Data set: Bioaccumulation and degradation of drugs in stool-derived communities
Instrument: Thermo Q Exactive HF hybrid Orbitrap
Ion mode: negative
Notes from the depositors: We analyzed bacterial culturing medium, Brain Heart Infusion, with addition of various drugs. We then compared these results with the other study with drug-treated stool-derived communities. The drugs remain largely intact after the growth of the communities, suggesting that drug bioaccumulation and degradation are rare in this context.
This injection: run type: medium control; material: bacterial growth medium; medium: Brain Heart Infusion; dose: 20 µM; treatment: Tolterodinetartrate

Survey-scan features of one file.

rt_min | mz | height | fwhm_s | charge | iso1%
0.66 | 191.855 | 2.2e5 | 6 | - | -
0.66 | 163.928 | 2.1e5 | 5 | - | -
0.66 | 255.822 | 2.0e5 | 6 | - | -
0.66 | 112.971 | 1.7e5 | 7 | - | -
0.66 | 322.105 | 1.5e5 | 3 | - | -
0.66 | 364.173 | 1.3e5 | 3 | - | -
0.66 | 111.957 | 1.3e5 | 6 | - | -
0.67 | 212.884 | 5.9e5 | 5 | - | -
0.67 | 260.112 | 4.0e5 | 6 | - | -
0.67 | 366.152 | 3.6e5 | 6 | - | -
0.67 | 242.900 | 3.0e5 | 4 | - | -
0.67 | 240.902 | 2.8e5 | 5 | - | -
0.67 | 141.055 | 1.9e5 | 3 | - | -
0.67 | 113.008 | 1.9e5 | 3 | - | -
0.67 | 63.992 | 1.7e5 | 6 | - | -
0.67 | 315.099 | 1.5e5 | 11 | - | -
0.67 | 231.943 | 1.4e5 | 4 | - | -
0.68 | 224.909 | 6.2e5 | 5 | - | -
0.68 | 102.985 | 5.8e5 | 4 | - | -
0.68 | 121.076 | 2.7e5 | 3 | - | -
0.68 | 162.939 | 2.5e5 | 6 | - | -
0.68 | 129.975 | 1.6e5 | 5 | - | -
0.69 | 239.904 | 1.1e6 | 4 | - | -
0.69 | 114.055 | 9.3e5 | 8 | - | -
0.69 | 103.919 | 3.3e5 | 5 | - | -
0.69 | 213.916 | 3.1e5 | 5 | - | -
0.69 | 293.097 | 1.9e5 | 6 | - | -
0.69 | 404.105 | 1.8e5 | 7 | - | -
0.69 | 308.966 | 1.7e5 | 4 | - | -
0.69 | 368.146 | 1.6e5 | 5 | - | -
0.69 | 310.974 | 1.4e5 | 5 | - | -
0.69 | 207.918 | 6.0e5 | 5 | - | -
0.69 | 122.893 | 2.8e5 | 6 | - | -
0.69 | 292.896 | 2.8e5 | 4 | - | -
0.69 | 149.912 | 1.9e5 | 4 | - | -
0.69 | 184.007 | 1.8e5 | 8 | - | -
0.69 | 60.475 | 1.7e5 | 4 | - | -
0.69 | 124.983 | 1.7e5 | 4 | - | -
0.69 | 159.049 | 1.3e5 | 6 | - | -
0.69 | 216.883 | 1.2e5 | 5 | - | -
